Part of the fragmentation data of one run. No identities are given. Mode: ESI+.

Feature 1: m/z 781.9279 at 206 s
mz:781.9313 ab:100
mz:159.0886 ab:25
mz:404.9499 ab:22
mz:102.0537 ab:20
mz:195.0815 ab:20
mz:716.3692 ab:20
mz:210.1547 ab:19
mz:682.9584 ab:19
mz:175.9627 ab:18
mz:232.8917 ab:18
mz:90.0541 ab:18
mz:166.9754 ab:18
mz:310.9261 ab:18
mz:432.0715 ab:18
mz:508.9597 ab:18
mz:550.8924 ab:18
mz:226.8602 ab:17
mz:575.1136 ab:17
mz:468.5642 ab:16
mz:675.0104 ab:16
mz:155.0934 ab:16
mz:271.0031 ab:16

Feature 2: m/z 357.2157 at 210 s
mz:250.1576 ab:100
mz:357.2174 ab:80
mz:202.1121 ab:40
mz:216.1269 ab:29
mz:243.1366 ab:27
mz:115.0383 ab:23
mz:251.1575 ab:19
mz:123.0815 ab:19
mz:209.0056 ab:19
mz:159.0681 ab:16
mz:240.1165 ab:16
mz:248.0040 ab:16
mz:283.2414 ab:15
mz:181.0763 ab:15
mz:353.0166 ab:15
mz:253.1057 ab:14
mz:300.1717 ab:14
mz:202.0734 ab:13
mz:261.0644 ab:13
mz:129.0998 ab:13
mz:253.0759 ab:13
mz:137.0599 ab:12

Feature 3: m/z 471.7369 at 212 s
mz:86.0962 ab:100
mz:132.1016 ab:46
mz:296.1490 ab:17
mz:397.1871 ab:12
mz:324.1436 ab:9
mz:245.1904 ab:8
mz:110.0697 ab:7
mz:169.0735 ab:7
mz:349.6507 ab:6
mz:306.1211 ab:5
mz:159.0905 ab:5
mz:173.1297 ab:5
mz:246.1887 ab:4
mz:341.1417 ab:4
mz:397.6838 ab:4
mz:453.2036 ab:3
mz:87.0998 ab:3
mz:462.7275 ab:3
mz:288.1356 ab:3
mz:165.0759 ab:3
mz:307.1218 ab:3
mz:130.0627 ab:3

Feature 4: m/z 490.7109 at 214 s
mz:490.7095 ab:100
mz:110.0717 ab:27
mz:306.1219 ab:13
mz:395.1677 ab:10
mz:213.0810 ab:9
mz:346.1193 ab:9
mz:434.1848 ab:9
mz:140.9174 ab:8
mz:334.0985 ab:8
mz:348.1374 ab:8
mz:480.2211 ab:8
mz:84.0709 ab:7
mz:271.1389 ab:7
mz:412.1606 ab:7
mz:369.1236 ab:7
mz:410.1169 ab:7
mz:362.0927 ab:7
mz:116.0653 ab:7
mz:474.1268 ab:7
mz:204.0368 ab:7
mz:320.9136 ab:7
mz:403.1132 ab:7

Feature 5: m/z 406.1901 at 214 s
mz:287.1980 ab:100
mz:86.0972 ab:60
mz:128.1078 ab:38
mz:212.1370 ab:35
mz:132.1005 ab:27
mz:230.1476 ab:18
mz:353.2993 ab:16
mz:245.1706 ab:16
mz:254.0996 ab:16
mz:323.1974 ab:16
mz:246.9897 ab:15
mz:278.8785 ab:15
mz:191.0231 ab:14
mz:344.9899 ab:14
mz:355.1933 ab:14
mz:129.1098 ab:14
mz:188.8923 ab:14
mz:236.9688 ab:14
mz:287.1678 ab:14
mz:334.1214 ab:14
mz:280.0921 ab:14
mz:356.0744 ab:14

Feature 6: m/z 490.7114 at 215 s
mz:490.7113 ab:100
mz:110.0723 ab:15
mz:429.1485 ab:15
mz:225.1063 ab:15
mz:318.8296 ab:14
mz:488.2267 ab:13
mz:431.9352 ab:13
mz:199.0229 ab:12
mz:425.6645 ab:12
mz:111.0754 ab:12
mz:178.1311 ab:11
mz:211.9966 ab:11
mz:95.0527 ab:11
mz:393.0773 ab:11
mz:121.9880 ab:11
mz:147.0809 ab:11
mz:133.0839 ab:10
mz:154.0512 ab:10
mz:157.0179 ab:10
mz:247.0796 ab:10
mz:411.6639 ab:10
mz:437.1989 ab:9

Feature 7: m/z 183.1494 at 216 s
mz:156.1402 ab:100
mz:183.1513 ab:69
mz:141.9543 ab:33
mz:159.9695 ab:29
mz:152.9555 ab:14
mz:165.1089 ab:14
mz:132.9842 ab:12
mz:157.1405 ab:12
mz:179.0163 ab:11
mz:76.9511 ab:11
mz:131.9698 ab:10
mz:135.9462 ab:10
mz:85.0660 ab:10
mz:137.0197 ab:10
mz:141.0594 ab:10
mz:177.0437 ab:10
mz:95.0868 ab:9
mz:141.9050 ab:8
mz:123.0820 ab:7
mz:84.9581 ab:7
mz:132.0831 ab:6
mz:155.9745 ab:6

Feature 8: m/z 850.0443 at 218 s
mz:808.0010 ab:100
mz:635.9620 ab:29
mz:809.0041 ab:28
mz:154.9599 ab:28
mz:247.9379 ab:28
mz:165.9504 ab:25
mz:209.0950 ab:25
mz:132.0133 ab:23
mz:676.9854 ab:22
mz:299.9322 ab:21
mz:659.0419 ab:21
mz:778.9853 ab:20
mz:100.0090 ab:20
mz:415.1015 ab:20
mz:535.8494 ab:19
mz:245.9327 ab:19
mz:248.9139 ab:19
mz:239.0872 ab:18
mz:702.4140 ab:18
mz:847.1708 ab:18
mz:379.8331 ab:17
mz:233.9800 ab:17

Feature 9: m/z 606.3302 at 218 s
mz:606.3286 ab:100
mz:86.0974 ab:19
mz:407.2566 ab:18
mz:117.0595 ab:17
mz:225.1661 ab:16
mz:296.1515 ab:15
mz:159.0954 ab:15
mz:379.2501 ab:15
mz:484.7355 ab:14
mz:565.3349 ab:14
mz:441.2274 ab:13
mz:130.0640 ab:13
mz:253.1685 ab:13
mz:324.1472 ab:12
mz:597.3322 ab:12
mz:531.7945 ab:12
mz:245.1851 ab:11
mz:411.1638 ab:11
mz:258.1143 ab:11
mz:421.0109 ab:11
mz:242.1973 ab:10
mz:342.8839 ab:10

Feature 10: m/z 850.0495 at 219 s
mz:808.0002 ab:100
mz:850.0386 ab:19
mz:164.9601 ab:11
mz:247.9330 ab:11
mz:721.4396 ab:11
mz:571.0887 ab:10
mz:583.9707 ab:10
mz:245.9376 ab:9
mz:563.9605 ab:9
mz:809.0143 ab:8
mz:609.1005 ab:8
mz:328.8497 ab:7
mz:515.9053 ab:7
mz:678.5013 ab:7
mz:449.9596 ab:7
mz:543.9689 ab:6
mz:809.9839 ab:6
mz:185.9531 ab:6
mz:308.0913 ab:6
mz:372.9206 ab:6
mz:736.9133 ab:6
mz:338.9329 ab:5

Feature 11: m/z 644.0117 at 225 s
mz:644.0162 ab:100
mz:358.9918 ab:25
mz:265.1441 ab:24
mz:437.9971 ab:24
mz:142.9394 ab:22
mz:331.0264 ab:22
mz:334.7945 ab:22
mz:419.4397 ab:22
mz:465.0582 ab:22
mz:323.1808 ab:21
mz:173.0768 ab:20
mz:207.0100 ab:19
mz:510.9144 ab:19
mz:512.9393 ab:19
mz:236.9450 ab:18
mz:473.8958 ab:18
mz:608.0562 ab:18
mz:321.2092 ab:18
mz:333.1268 ab:18
mz:405.0835 ab:18
mz:475.0098 ab:18
mz:524.9091 ab:18

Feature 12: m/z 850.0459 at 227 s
mz:808.0063 ab:100
mz:83.0211 ab:27
mz:809.0106 ab:23
mz:808.0678 ab:18
mz:543.9764 ab:18
mz:227.9263 ab:16
mz:289.2147 ab:14
mz:144.0635 ab:14
mz:675.9747 ab:14
mz:709.1208 ab:14
mz:344.8820 ab:13
mz:576.9941 ab:13
mz:192.9723 ab:12
mz:848.3015 ab:12
mz:194.9652 ab:12
mz:203.0530 ab:12
mz:568.8184 ab:12
mz:274.0924 ab:11
mz:716.8990 ab:11
mz:264.9589 ab:11
mz:338.9379 ab:11
mz:426.9070 ab:10

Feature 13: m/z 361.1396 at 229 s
mz:299.1375 ab:100
mz:361.1360 ab:85
mz:283.1093 ab:40
mz:343.1338 ab:40
mz:255.1102 ab:39
mz:300.1441 ab:36
mz:308.9779 ab:21
mz:118.0622 ab:19
mz:133.9149 ab:19
mz:211.0331 ab:18
mz:111.0749 ab:17
mz:199.0846 ab:17
mz:213.1006 ab:17
mz:307.0854 ab:17
mz:201.1024 ab:17
mz:145.0504 ab:16
mz:163.0753 ab:16
mz:359.1212 ab:16
mz:301.1212 ab:16
mz:298.1125 ab:15
mz:109.1017 ab:14
mz:214.1047 ab:14

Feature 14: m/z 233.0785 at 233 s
mz:233.0808 ab:100
mz:123.0771 ab:15
mz:220.9713 ab:12
mz:126.9824 ab:9
mz:172.0742 ab:9
mz:146.9929 ab:8
mz:132.9028 ab:7
mz:173.0431 ab:7
mz:84.9625 ab:7
mz:133.0998 ab:7
mz:101.0615 ab:7
mz:172.0064 ab:7
mz:231.0006 ab:7
mz:87.9568 ab:7
mz:207.0526 ab:7
mz:176.0261 ab:6
mz:192.9608 ab:6
mz:143.0022 ab:4

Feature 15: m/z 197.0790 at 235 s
mz:197.0814 ab:100
mz:154.1186 ab:12
mz:139.1039 ab:10
mz:153.0927 ab:8
mz:139.0358 ab:8
mz:114.0052 ab:7
mz:95.0842 ab:7
mz:119.0847 ab:7
mz:163.0324 ab:7
mz:181.0826 ab:6
mz:138.0681 ab:6
mz:96.0418 ab:4
mz:137.0841 ab:4
mz:141.0935 ab:4
mz:140.9496 ab:3

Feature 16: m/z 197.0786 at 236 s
mz:197.0791 ab:100
mz:136.1109 ab:19
mz:163.1131 ab:17
mz:135.9644 ab:16
mz:101.0242 ab:15
mz:172.0191 ab:15
mz:157.0686 ab:14
mz:172.9477 ab:12
mz:84.9394 ab:12
mz:156.0372 ab:12
mz:138.0981 ab:11
mz:133.9271 ab:10
mz:164.0582 ab:4

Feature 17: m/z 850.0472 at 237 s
mz:807.9952 ab:100
mz:543.9714 ab:25
mz:506.0455 ab:17
mz:688.5096 ab:17
mz:809.0006 ab:16
mz:807.8939 ab:14
mz:725.7599 ab:14
mz:195.0727 ab:14
mz:212.9277 ab:13
mz:315.1277 ab:13
mz:646.9952 ab:12
mz:159.1093 ab:12
mz:319.9301 ab:12
mz:185.0945 ab:12
mz:665.0543 ab:12
mz:337.9403 ab:11
mz:430.9299 ab:11
mz:401.0450 ab:11
mz:376.9219 ab:11
mz:324.9278 ab:10
mz:343.1048 ab:10
mz:482.9956 ab:10

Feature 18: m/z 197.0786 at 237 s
mz:197.0810 ab:100
mz:113.9393 ab:20
mz:147.0731 ab:17
mz:128.9516 ab:17
mz:164.0593 ab:16
mz:188.0465 ab:15
mz:97.0272 ab:14
mz:137.0961 ab:13
mz:83.0488 ab:13
mz:134.0157 ab:13
mz:195.1286 ab:12
mz:115.9564 ab:11
mz:116.9649 ab:11
mz:155.1127 ab:11
mz:156.9643 ab:11
mz:174.0025 ab:9
mz:178.9873 ab:8
mz:179.0869 ab:8
mz:158.9719 ab:7

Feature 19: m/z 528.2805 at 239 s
mz:86.0971 ab:100
mz:165.0754 ab:20
mz:132.1016 ab:19
mz:180.0678 ab:19
mz:437.2486 ab:19
mz:173.1301 ab:18
mz:437.2137 ab:18
mz:279.1126 ab:16
mz:221.0523 ab:15
mz:245.1907 ab:15
mz:454.2263 ab:15
mz:123.1189 ab:15
mz:406.1980 ab:15
mz:223.1482 ab:14
mz:322.1201 ab:14
mz:333.1520 ab:14
mz:346.9883 ab:14
mz:238.8656 ab:14
mz:279.2172 ab:14
mz:426.9044 ab:14
mz:251.1228 ab:14
mz:220.9847 ab:13

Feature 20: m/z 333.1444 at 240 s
mz:301.1202 ab:100
mz:333.1475 ab:91
mz:255.1138 ab:74
mz:191.0834 ab:59
mz:331.2095 ab:59
mz:240.0873 ab:29
mz:216.1007 ab:29
mz:204.0922 ab:28
mz:227.1210 ab:28
mz:284.1050 ab:23
mz:287.1440 ab:23
mz:257.1304 ab:22
mz:273.1207 ab:21
mz:275.1159 ab:21
mz:214.1098 ab:19
mz:200.0750 ab:19
mz:315.1344 ab:19
mz:174.0902 ab:19
mz:210.0910 ab:18
mz:199.1298 ab:18
mz:227.0769 ab:17
mz:197.0820 ab:17

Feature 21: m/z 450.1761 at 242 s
mz:450.1766 ab:100
mz:274.1467 ab:54
mz:276.1592 ab:28
mz:190.0547 ab:23
mz:189.0556 ab:22
mz:171.0441 ab:21
mz:350.0391 ab:19
mz:379.0698 ab:18
mz:115.0519 ab:17
mz:111.1111 ab:17
mz:295.0237 ab:16
mz:234.8820 ab:14
mz:275.1384 ab:14
mz:209.0873 ab:14
mz:433.2071 ab:14
mz:121.0980 ab:13
mz:147.0452 ab:13
mz:285.0312 ab:13
mz:394.1142 ab:13
mz:118.0848 ab:13
mz:293.9327 ab:13
mz:191.0212 ab:13

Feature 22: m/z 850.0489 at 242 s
mz:808.0044 ab:100
mz:850.0381 ab:48
mz:299.9277 ab:34
mz:431.9563 ab:20
mz:494.9810 ab:19
mz:207.0417 ab:16
mz:778.4898 ab:16
mz:129.0484 ab:16
mz:388.0363 ab:16
mz:812.9017 ab:15
mz:810.0081 ab:15
mz:215.9680 ab:15
mz:433.0654 ab:15
mz:675.0752 ab:14
mz:714.9178 ab:14
mz:174.0177 ab:14
mz:710.1592 ab:14
mz:114.0119 ab:13
mz:236.9647 ab:13
mz:253.0055 ab:13
mz:264.9270 ab:13
mz:574.1058 ab:13

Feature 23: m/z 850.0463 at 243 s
mz:807.9973 ab:100
mz:808.9991 ab:36
mz:543.9516 ab:16
mz:850.0572 ab:16
mz:675.9674 ab:15
mz:809.9860 ab:13
mz:236.9617 ab:12
mz:698.7003 ab:12
mz:412.0745 ab:12
mz:742.4056 ab:12
mz:471.9859 ab:11
mz:319.9319 ab:11
mz:266.0811 ab:10
mz:266.9386 ab:10
mz:273.1277 ab:10
mz:590.5906 ab:10
mz:650.8692 ab:10
mz:661.1419 ab:10
mz:84.0816 ab:10
mz:216.9510 ab:10
mz:299.9364 ab:10
mz:551.7999 ab:10

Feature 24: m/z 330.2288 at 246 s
mz:241.0969 ab:100
mz:301.1209 ab:93
mz:283.1091 ab:93
mz:226.0741 ab:35
mz:330.2310 ab:22
mz:225.0644 ab:13
mz:211.0875 ab:11
mz:229.0991 ab:10
mz:240.0952 ab:10
mz:269.1850 ab:9
mz:198.0801 ab:9
mz:212.0959 ab:9
mz:213.1036 ab:9
mz:169.0761 ab:9
mz:98.9738 ab:9
mz:213.1281 ab:8
mz:223.1658 ab:8
mz:255.1169 ab:8
mz:244.9751 ab:7
mz:183.0866 ab:7
mz:313.1436 ab:7
mz:197.0732 ab:6

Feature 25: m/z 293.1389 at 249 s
mz:285.1232 ab:100
mz:293.1427 ab:86
mz:224.1021 ab:47
mz:259.1369 ab:36
mz:213.1062 ab:30
mz:182.0807 ab:29
mz:286.1244 ab:28
mz:288.1411 ab:26
mz:225.1001 ab:23
mz:145.0659 ab:21
mz:287.1388 ab:21
mz:199.0921 ab:21
mz:279.1483 ab:20
mz:212.0892 ab:19
mz:270.1361 ab:19
mz:255.1205 ab:19
mz:241.1399 ab:18
mz:219.1155 ab:17
mz:210.1066 ab:17
mz:260.9289 ab:17
mz:211.0853 ab:16
mz:198.0739 ab:15

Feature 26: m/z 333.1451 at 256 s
mz:333.1477 ab:100
mz:315.1345 ab:40
mz:174.0891 ab:28
mz:297.1211 ab:17
mz:148.0759 ab:17
mz:301.1208 ab:16
mz:191.0797 ab:13
mz:255.1115 ab:13
mz:146.0631 ab:11
mz:162.0911 ab:10
mz:241.1019 ab:10
mz:138.0535 ab:10
mz:161.0726 ab:9
mz:228.0919 ab:8
mz:231.1154 ab:8
mz:127.0747 ab:8
mz:198.0766 ab:8
mz:156.0422 ab:8
mz:232.1202 ab:8
mz:187.0910 ab:7
mz:213.1015 ab:7
mz:242.1088 ab:7

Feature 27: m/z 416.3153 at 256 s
mz:416.3146 ab:100
mz:299.1430 ab:11
mz:300.1432 ab:5
mz:344.3049 ab:2
mz:183.1193 ab:2
mz:271.1442 ab:2
mz:372.8962 ab:2
mz:372.9701 ab:2
mz:126.1289 ab:1
mz:132.8855 ab:1
mz:212.1288 ab:1
mz:381.0950 ab:1
mz:220.9623 ab:1
mz:147.1198 ab:1
mz:197.0771 ab:1
mz:271.1758 ab:1
mz:293.1478 ab:1
mz:211.1239 ab:1
mz:228.9821 ab:1
mz:314.2833 ab:1
mz:238.8546 ab:1
mz:311.9380 ab:1

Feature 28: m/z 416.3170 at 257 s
mz:416.3151 ab:100
mz:299.1407 ab:27
mz:300.1498 ab:4
mz:225.1035 ab:4
mz:211.1252 ab:3
mz:256.1187 ab:2
mz:271.1593 ab:2
mz:344.2957 ab:2
mz:112.0843 ab:2
mz:136.0452 ab:2
mz:198.1136 ab:2
mz:245.0526 ab:2
mz:301.1425 ab:2
mz:240.1219 ab:2
mz:307.9351 ab:2
mz:84.0814 ab:2
mz:318.8309 ab:2
mz:229.9362 ab:2
mz:407.1541 ab:2
mz:253.0815 ab:2
mz:191.0206 ab:1
mz:241.0702 ab:1

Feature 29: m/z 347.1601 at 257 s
mz:347.1632 ab:100
mz:215.1188 ab:61
mz:255.1099 ab:17
mz:315.1237 ab:15
mz:187.1213 ab:13
mz:151.0812 ab:11
mz:227.1158 ab:9
mz:236.9842 ab:9
mz:159.0142 ab:9
mz:229.0937 ab:9
mz:172.0994 ab:9
mz:303.1979 ab:9
mz:331.1183 ab:9
mz:216.1208 ab:9
mz:121.0660 ab:8
mz:145.0726 ab:8
mz:214.1138 ab:8
mz:345.2022 ab:8
mz:269.3235 ab:8
mz:137.0075 ab:8
mz:282.9581 ab:8
mz:188.1212 ab:7

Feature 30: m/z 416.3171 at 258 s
mz:416.3143 ab:100
mz:299.1407 ab:47
mz:300.1360 ab:12
mz:374.1552 ab:6
mz:218.9662 ab:5
mz:211.1236 ab:5
mz:223.0891 ab:5
mz:227.1102 ab:4
mz:331.7399 ab:4
mz:364.1670 ab:4
mz:323.0361 ab:4
mz:329.1610 ab:4
mz:146.0934 ab:4
mz:233.0752 ab:4
mz:319.1230 ab:4
mz:207.0638 ab:4
mz:335.1117 ab:4
mz:258.1173 ab:4
mz:363.0516 ab:3
mz:146.1150 ab:3
mz:149.0700 ab:3
mz:253.1323 ab:3

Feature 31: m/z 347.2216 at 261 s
mz:347.2257 ab:100
mz:329.2031 ab:41
mz:227.1200 ab:37
mz:97.0598 ab:29
mz:301.1225 ab:29
mz:87.0433 ab:24
mz:229.9333 ab:23
mz:145.0239 ab:22
mz:209.1283 ab:22
mz:273.1256 ab:22
mz:345.1642 ab:21
mz:129.0679 ab:20
mz:169.0053 ab:19
mz:121.0635 ab:19
mz:152.0713 ab:19
mz:298.7543 ab:18
mz:202.1290 ab:18
mz:174.1014 ab:17
mz:177.0916 ab:17
mz:245.1132 ab:17
mz:259.1702 ab:17
mz:271.0585 ab:17

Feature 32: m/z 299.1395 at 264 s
mz:299.1426 ab:100
mz:271.1424 ab:24
mz:211.1238 ab:17
mz:253.1373 ab:14
mz:241.1141 ab:13
mz:269.0244 ab:13
mz:115.0551 ab:12
mz:238.1220 ab:12
mz:280.1748 ab:12
mz:96.9035 ab:11
mz:257.1277 ab:11
mz:226.0567 ab:11
mz:297.1642 ab:11
mz:169.0883 ab:11
mz:190.9866 ab:11
mz:154.0791 ab:10
mz:157.1040 ab:10
mz:182.0768 ab:10
mz:220.0692 ab:10
mz:193.0884 ab:10
mz:210.0912 ab:10
mz:297.2350 ab:10

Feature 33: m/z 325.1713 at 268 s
mz:325.1723 ab:100
mz:109.0440 ab:25
mz:262.1030 ab:17
mz:234.0721 ab:11
mz:263.1037 ab:8
mz:221.0658 ab:6
mz:222.0726 ab:6
mz:247.0782 ab:5
mz:166.0651 ab:5
mz:242.0929 ab:4
mz:250.1050 ab:3
mz:235.0798 ab:3
mz:280.1214 ab:3
mz:240.0810 ab:3
mz:184.0777 ab:3
mz:245.0723 ab:3
mz:234.0444 ab:2
mz:211.0399 ab:2
mz:246.0777 ab:2
mz:156.0814 ab:2
mz:190.0631 ab:2
mz:161.0106 ab:2

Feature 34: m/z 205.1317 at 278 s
mz:205.1331 ab:100
mz:182.9487 ab:30
mz:107.0538 ab:28
mz:177.0584 ab:27
mz:164.0129 ab:25
mz:121.0719 ab:22
mz:146.0032 ab:22
mz:145.1039 ab:21
mz:183.0907 ab:19
mz:130.0756 ab:18
mz:111.0744 ab:17
mz:181.0094 ab:15
mz:146.9620 ab:14
mz:163.1159 ab:14
mz:131.0009 ab:12
mz:197.0287 ab:12
mz:187.0975 ab:11
mz:165.1133 ab:9

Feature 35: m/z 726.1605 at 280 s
mz:708.1524 ab:100
mz:710.1545 ab:50
mz:709.1541 ab:44
mz:726.1711 ab:23
mz:711.1624 ab:20
mz:397.0583 ab:14
mz:480.0952 ab:13
mz:712.1529 ab:13
mz:487.0760 ab:13
mz:469.0495 ab:12
mz:472.0695 ab:12
mz:437.1720 ab:11
mz:471.0813 ab:11
mz:381.1996 ab:10
mz:520.0961 ab:10
mz:625.6223 ab:9
mz:500.0829 ab:9
mz:186.8392 ab:9
mz:421.0543 ab:9
mz:429.1807 ab:9
mz:563.1219 ab:9
mz:105.1147 ab:8

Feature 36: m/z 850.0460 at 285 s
mz:808.0054 ab:100
mz:675.9800 ab:29
mz:809.0057 ab:28
mz:850.0554 ab:22
mz:451.9531 ab:15
mz:452.9377 ab:14
mz:153.0042 ab:13
mz:655.9651 ab:13
mz:227.9230 ab:13
mz:619.5582 ab:12
mz:523.9482 ab:12
mz:765.7765 ab:12
mz:655.4692 ab:12
mz:164.9559 ab:11
mz:364.2000 ab:11
mz:411.0490 ab:11
mz:326.9194 ab:11
mz:283.1103 ab:11
mz:809.9963 ab:11
mz:197.1291 ab:10
mz:248.9136 ab:10
mz:416.8021 ab:10

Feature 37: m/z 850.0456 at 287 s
mz:808.0035 ab:100
mz:809.0008 ab:10
mz:345.1739 ab:10
mz:383.0143 ab:7
mz:846.3071 ab:7
mz:148.1197 ab:7
mz:268.0959 ab:7
mz:317.9447 ab:7
mz:805.0305 ab:7
mz:278.1362 ab:6
mz:305.1267 ab:6
mz:319.9364 ab:6
mz:821.7769 ab:6
mz:441.8573 ab:6
mz:751.0140 ab:6
mz:165.9381 ab:6
mz:299.9237 ab:6
mz:337.1914 ab:6
mz:201.1214 ab:5
mz:606.0693 ab:5
mz:627.9605 ab:5
mz:227.9252 ab:5

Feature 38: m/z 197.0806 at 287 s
mz:197.0832 ab:100
mz:151.0796 ab:36
mz:154.1224 ab:31
mz:136.0529 ab:28
mz:163.1578 ab:22
mz:170.0896 ab:17
mz:131.9719 ab:17
mz:116.9991 ab:16
mz:137.0903 ab:15
mz:109.0615 ab:13
mz:153.0554 ab:12
mz:111.0415 ab:12
mz:155.0561 ab:11
mz:174.9938 ab:11
mz:182.0634 ab:11
mz:113.9662 ab:10
mz:138.0642 ab:9
mz:151.0188 ab:9
mz:179.0721 ab:9
mz:173.9933 ab:9
mz:177.8671 ab:8
mz:152.0795 ab:7

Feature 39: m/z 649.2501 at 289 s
mz:631.2421 ab:100
mz:325.1185 ab:99
mz:299.1397 ab:83
mz:649.2501 ab:76
mz:452.2710 ab:63
mz:632.2397 ab:31
mz:281.1283 ab:31
mz:616.2439 ab:24
mz:282.1005 ab:22
mz:283.1139 ab:22
mz:264.0833 ab:21
mz:631.1750 ab:21
mz:238.1043 ab:21
mz:301.1167 ab:21
mz:227.1149 ab:18
mz:326.1216 ab:18
mz:236.0933 ab:17
mz:204.0880 ab:16
mz:266.1081 ab:16
mz:279.1157 ab:16
mz:255.1186 ab:16
mz:208.1086 ab:15

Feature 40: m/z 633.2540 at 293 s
mz:633.2535 ab:100
mz:184.0743 ab:35
mz:174.0953 ab:27
mz:313.1125 ab:23
mz:299.1354 ab:20
mz:298.0974 ab:19
mz:599.2532 ab:16
mz:187.0904 ab:15
mz:241.1325 ab:14
mz:191.0229 ab:14
mz:191.0762 ab:14
mz:276.0982 ab:14
mz:363.1158 ab:13
mz:154.0624 ab:13
mz:467.0841 ab:13
mz:333.1248 ab:13
mz:284.1254 ab:12
mz:333.1511 ab:12
mz:615.2665 ab:12
mz:293.3260 ab:12
mz:324.1663 ab:12
mz:343.1353 ab:12

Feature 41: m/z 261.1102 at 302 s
mz:261.1120 ab:100
mz:190.9782 ab:19
mz:179.0063 ab:16
mz:244.9711 ab:15
mz:126.1321 ab:14
mz:193.9765 ab:14
mz:221.1578 ab:14
mz:177.1650 ab:13
mz:246.1309 ab:13
mz:97.9695 ab:13
mz:147.0374 ab:12
mz:185.0954 ab:12
mz:238.9734 ab:12
mz:160.9668 ab:11
mz:255.1090 ab:11
mz:132.0069 ab:10
mz:213.1130 ab:10
mz:131.0031 ab:10
mz:239.1311 ab:10
mz:178.9499 ab:9
mz:145.1115 ab:8
mz:191.0120 ab:6

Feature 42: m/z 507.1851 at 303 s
mz:443.1395 ab:100
mz:154.9320 ab:38
mz:343.1357 ab:31
mz:213.9617 ab:29
mz:253.1910 ab:29
mz:345.1733 ab:29
mz:444.1452 ab:26
mz:344.1400 ab:25
mz:297.1569 ab:22
mz:215.1440 ab:22
mz:251.0956 ab:22
mz:136.9223 ab:21
mz:310.1390 ab:21
mz:445.1332 ab:20
mz:172.9420 ab:19
mz:244.1349 ab:19
mz:443.0732 ab:18
mz:155.0647 ab:18
mz:195.1155 ab:17
mz:226.0532 ab:17
mz:138.9260 ab:16
mz:309.1673 ab:16

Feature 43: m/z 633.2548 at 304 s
mz:633.2486 ab:100
mz:255.1154 ab:42
mz:174.0883 ab:39
mz:333.1469 ab:33
mz:191.1186 ab:33
mz:215.0776 ab:29
mz:271.2051 ab:28
mz:269.1282 ab:25
mz:540.1273 ab:25
mz:301.1121 ab:24
mz:218.8590 ab:22
mz:299.1290 ab:22
mz:311.0580 ab:22
mz:443.1562 ab:21
mz:227.1180 ab:20
mz:211.0918 ab:19
mz:257.1325 ab:19
mz:315.1343 ab:17
mz:273.1162 ab:17
mz:84.0429 ab:16
mz:197.1027 ab:16
mz:493.3157 ab:16

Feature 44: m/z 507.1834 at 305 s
mz:443.1420 ab:100
mz:444.1413 ab:59
mz:136.9227 ab:43
mz:154.9319 ab:37
mz:343.1303 ab:31
mz:229.9396 ab:30
mz:459.1200 ab:27
mz:211.9325 ab:26
mz:461.1575 ab:25
mz:407.1236 ab:24
mz:425.1280 ab:24
mz:195.9611 ab:23
mz:484.1599 ab:23
mz:465.1189 ab:22
mz:196.9552 ab:18
mz:464.1270 ab:16
mz:194.9212 ab:15
mz:331.1444 ab:15
mz:135.1178 ab:14
mz:384.1586 ab:14
mz:229.0859 ab:14
mz:345.1772 ab:13

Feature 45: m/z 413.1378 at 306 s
mz:142.9383 ab:100
mz:254.1980 ab:25
mz:413.1342 ab:18
mz:253.1953 ab:11
mz:272.2134 ab:9
mz:211.1495 ab:8
mz:167.9286 ab:7
mz:201.1572 ab:7
mz:344.0873 ab:7
mz:105.0685 ab:7
mz:172.1261 ab:6
mz:209.0865 ab:6
mz:351.1603 ab:6
mz:209.1186 ab:6
mz:290.8653 ab:6
mz:223.1036 ab:6
mz:372.9902 ab:6
mz:399.1312 ab:6
mz:119.0905 ab:5
mz:242.0931 ab:5
mz:370.2130 ab:5
mz:391.8517 ab:5

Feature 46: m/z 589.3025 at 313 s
mz:589.3014 ab:100
mz:184.0718 ab:94
mz:104.1070 ab:57
mz:334.1976 ab:41
mz:466.2253 ab:35
mz:464.2166 ab:33
mz:346.1904 ab:30
mz:127.0417 ab:29
mz:232.9821 ab:26
mz:348.2094 ab:25
mz:345.1515 ab:24
mz:526.1749 ab:21
mz:253.1403 ab:20
mz:465.2312 ab:20
mz:299.8515 ab:20
mz:290.9218 ab:19
mz:298.1351 ab:19
mz:414.3557 ab:19
mz:256.2129 ab:19
mz:178.0772 ab:18
mz:238.1491 ab:18
mz:262.9539 ab:18

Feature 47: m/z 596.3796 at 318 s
mz:204.0879 ab:100
mz:138.0533 ab:87
mz:184.0737 ab:72
mz:186.0780 ab:40
mz:594.3563 ab:37
mz:564.3190 ab:36
mz:582.3219 ab:25
mz:124.9960 ab:23
mz:267.1087 ab:23
mz:104.1054 ab:22
mz:299.1397 ab:20
mz:144.0684 ab:17
mz:518.1845 ab:17
mz:392.1578 ab:16
mz:152.0788 ab:15
mz:168.0615 ab:15
mz:185.0805 ab:14
mz:148.9584 ab:13
mz:400.2501 ab:13
mz:503.2554 ab:13
mz:511.1775 ab:13
mz:129.0670 ab:12

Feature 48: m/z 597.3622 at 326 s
mz:184.0747 ab:100
mz:104.1076 ab:44
mz:564.3085 ab:34
mz:582.3123 ab:31
mz:125.0002 ab:29
mz:222.0909 ab:25
mz:396.1765 ab:19
mz:444.0939 ab:19
mz:299.1397 ab:18
mz:368.0612 ab:17
mz:535.2865 ab:17
mz:232.9074 ab:16
mz:547.7277 ab:16
mz:201.1162 ab:16
mz:401.3032 ab:16
mz:594.3791 ab:16
mz:231.9575 ab:15
mz:331.1386 ab:15
mz:221.0161 ab:15
mz:417.0200 ab:15
mz:565.3463 ab:15
mz:141.0201 ab:14

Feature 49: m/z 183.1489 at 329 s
mz:156.1407 ab:100
mz:183.1512 ab:85
mz:159.9699 ab:29
mz:141.9601 ab:26
mz:136.1135 ab:19
mz:113.9683 ab:15
mz:123.1130 ab:15
mz:95.0847 ab:14
mz:140.9510 ab:13
mz:140.9656 ab:13
mz:97.9705 ab:11
mz:123.0438 ab:11
mz:142.9947 ab:11
mz:123.0761 ab:10
mz:80.0490 ab:9
mz:139.0040 ab:7
mz:90.9677 ab:4

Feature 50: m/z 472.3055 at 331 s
mz:472.3088 ab:100
mz:288.0318 ab:7
mz:339.2272 ab:6
mz:288.1429 ab:6
mz:421.9599 ab:5
mz:145.0868 ab:5
mz:235.1348 ab:5
mz:302.1993 ab:5
mz:454.2945 ab:5
mz:458.7330 ab:5
mz:470.2651 ab:5
mz:257.2210 ab:4
mz:453.2724 ab:4
mz:242.1944 ab:4
mz:262.0221 ab:4
mz:299.0914 ab:4
mz:358.3036 ab:4
mz:113.0958 ab:4
mz:278.9220 ab:4
mz:452.3138 ab:4
mz:469.2226 ab:3
mz:282.9462 ab:3

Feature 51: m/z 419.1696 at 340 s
mz:119.0489 ab:100
mz:120.0531 ab:15
mz:265.1112 ab:10
mz:401.1599 ab:9
mz:283.1208 ab:8
mz:383.1507 ab:4
mz:129.0589 ab:4
mz:251.1027 ab:3
mz:137.0559 ab:3
mz:381.0467 ab:3
mz:148.1189 ab:2
mz:311.0178 ab:2
mz:193.0547 ab:2
mz:139.1489 ab:2
mz:284.1124 ab:2
mz:265.0711 ab:2
mz:297.1093 ab:2
mz:364.9767 ab:2
mz:369.0072 ab:2
mz:384.1597 ab:2

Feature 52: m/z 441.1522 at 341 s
mz:441.1551 ab:100
mz:179.0077 ab:16
mz:271.1001 ab:13
mz:184.0751 ab:13
mz:239.1756 ab:12
mz:275.0251 ab:12
mz:439.1049 ab:11
mz:129.0574 ab:11
mz:366.8874 ab:10
mz:383.0814 ab:9
mz:249.1473 ab:9
mz:260.0655 ab:9
mz:270.2403 ab:9
mz:97.0985 ab:8
mz:91.0427 ab:8
mz:165.1606 ab:8
mz:252.9482 ab:8
mz:409.0524 ab:8
mz:321.0143 ab:8
mz:409.1429 ab:7
mz:299.1396 ab:7
mz:269.0704 ab:7

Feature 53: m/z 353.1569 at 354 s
mz:353.1546 ab:100
mz:245.0838 ab:9
mz:351.1764 ab:8
mz:135.1152 ab:7
mz:247.0832 ab:7
mz:162.0795 ab:7
mz:335.1526 ab:6
mz:256.0927 ab:6
mz:151.1483 ab:6
mz:236.1079 ab:6
mz:123.1140 ab:5
mz:291.2863 ab:5
mz:299.2001 ab:5
mz:351.2172 ab:5
mz:85.0660 ab:5
mz:123.0782 ab:5
mz:81.0689 ab:5
mz:255.1745 ab:5
mz:265.0586 ab:4
mz:311.0137 ab:4
mz:82.9448 ab:4
mz:289.2549 ab:4

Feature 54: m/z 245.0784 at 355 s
mz:245.0813 ab:100
mz:197.1002 ab:15
mz:147.1224 ab:9
mz:124.0881 ab:8
mz:95.0762 ab:8
mz:143.9972 ab:7
mz:144.9772 ab:7
mz:148.9637 ab:7
mz:183.1503 ab:7
mz:221.9781 ab:6
mz:143.0210 ab:6
mz:223.0874 ab:6
mz:185.1505 ab:6
mz:156.9837 ab:5
mz:161.0104 ab:4
mz:174.0898 ab:3
mz:179.8648 ab:3
mz:178.1585 ab:3

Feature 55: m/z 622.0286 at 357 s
mz:622.0296 ab:100
mz:540.0050 ab:13
mz:475.9901 ab:5
mz:477.9874 ab:5
mz:290.9252 ab:5
mz:227.9226 ab:4
mz:287.9435 ab:4
mz:246.9217 ab:4
mz:289.9424 ab:4
mz:558.0160 ab:3
mz:620.3916 ab:3
mz:247.9327 ab:3
mz:325.1194 ab:3
mz:351.9488 ab:3
mz:455.9867 ab:3
mz:413.9773 ab:2
mz:393.9688 ab:2
mz:245.9350 ab:2
mz:331.9568 ab:2
mz:333.9456 ab:2
mz:411.9839 ab:2
mz:243.9389 ab:2

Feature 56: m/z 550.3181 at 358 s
mz:550.3211 ab:100
mz:184.0726 ab:51
mz:125.0026 ab:27
mz:357.2806 ab:18
mz:331.1992 ab:16
mz:375.0123 ab:16
mz:104.1088 ab:16
mz:466.9827 ab:15
mz:339.7528 ab:15
mz:471.2963 ab:15
mz:471.9887 ab:15
mz:262.8883 ab:15
mz:105.1128 ab:14
mz:354.2172 ab:14
mz:499.3478 ab:14
mz:548.2825 ab:14
mz:125.0979 ab:13
mz:279.8011 ab:13
mz:434.9883 ab:13
mz:535.3133 ab:13
mz:376.2633 ab:13
mz:432.0902 ab:13

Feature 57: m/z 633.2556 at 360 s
mz:633.2557 ab:100
mz:299.1325 ab:32
mz:301.1199 ab:24
mz:283.1047 ab:21
mz:225.0984 ab:12
mz:174.0926 ab:12
mz:245.0794 ab:11
mz:300.1356 ab:11
mz:615.6762 ab:11
mz:104.1099 ab:10
mz:181.0736 ab:10
mz:240.1255 ab:10
mz:256.1167 ab:10
mz:302.1277 ab:9
mz:226.0673 ab:9
mz:226.1233 ab:9
mz:190.0843 ab:8
mz:148.0742 ab:8
mz:329.1444 ab:8
mz:284.1207 ab:7
mz:198.0745 ab:7
mz:533.0974 ab:7

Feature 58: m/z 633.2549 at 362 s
mz:633.2565 ab:100
mz:255.1060 ab:32
mz:301.1360 ab:26
mz:381.1435 ab:25
mz:493.1110 ab:22
mz:165.0641 ab:22
mz:184.0694 ab:21
mz:439.2805 ab:21
mz:574.1680 ab:20
mz:450.1626 ab:18
mz:283.0914 ab:17
mz:631.2501 ab:17
mz:174.1005 ab:16
mz:324.1429 ab:16
mz:143.0337 ab:16
mz:471.1146 ab:16
mz:475.0336 ab:16
mz:97.0669 ab:16
mz:283.2820 ab:16
mz:298.1416 ab:16
mz:150.1371 ab:15
mz:400.1709 ab:15

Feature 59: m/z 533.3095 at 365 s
mz:184.0709 ab:100
mz:104.1059 ab:65
mz:357.2801 ab:42
mz:518.3215 ab:39
mz:516.3079 ab:28
mz:123.1234 ab:23
mz:124.9983 ab:22
mz:519.5162 ab:19
mz:517.9495 ab:15
mz:436.1736 ab:13
mz:255.1089 ab:12
mz:358.2685 ab:12
mz:203.1709 ab:11
mz:400.1301 ab:11
mz:284.2105 ab:11
mz:131.0884 ab:10
mz:519.3468 ab:10
mz:177.0219 ab:10
mz:347.0679 ab:10
mz:517.3105 ab:10
mz:147.0659 ab:10
mz:195.1409 ab:10

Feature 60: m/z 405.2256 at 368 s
mz:405.2283 ab:100
mz:239.0876 ab:12
mz:205.0947 ab:11
mz:119.0529 ab:9
mz:299.1432 ab:7
mz:387.1790 ab:7
mz:386.1601 ab:6
mz:197.0761 ab:5
mz:283.1212 ab:5
mz:147.0725 ab:5
mz:263.1382 ab:5
mz:334.1195 ab:5
mz:201.0867 ab:4
mz:290.1122 ab:4
mz:223.0216 ab:4
mz:229.0861 ab:4
mz:267.1302 ab:4
mz:388.1992 ab:4
mz:211.1726 ab:4
mz:338.9975 ab:4
mz:113.0964 ab:4
mz:85.0993 ab:4

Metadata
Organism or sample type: Homo sapiens
Acquired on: maXis 4G
Preparation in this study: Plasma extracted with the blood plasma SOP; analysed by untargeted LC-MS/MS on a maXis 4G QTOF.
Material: blood plasma
Clinical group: healthy
Study: Nobel twin study blood plasma
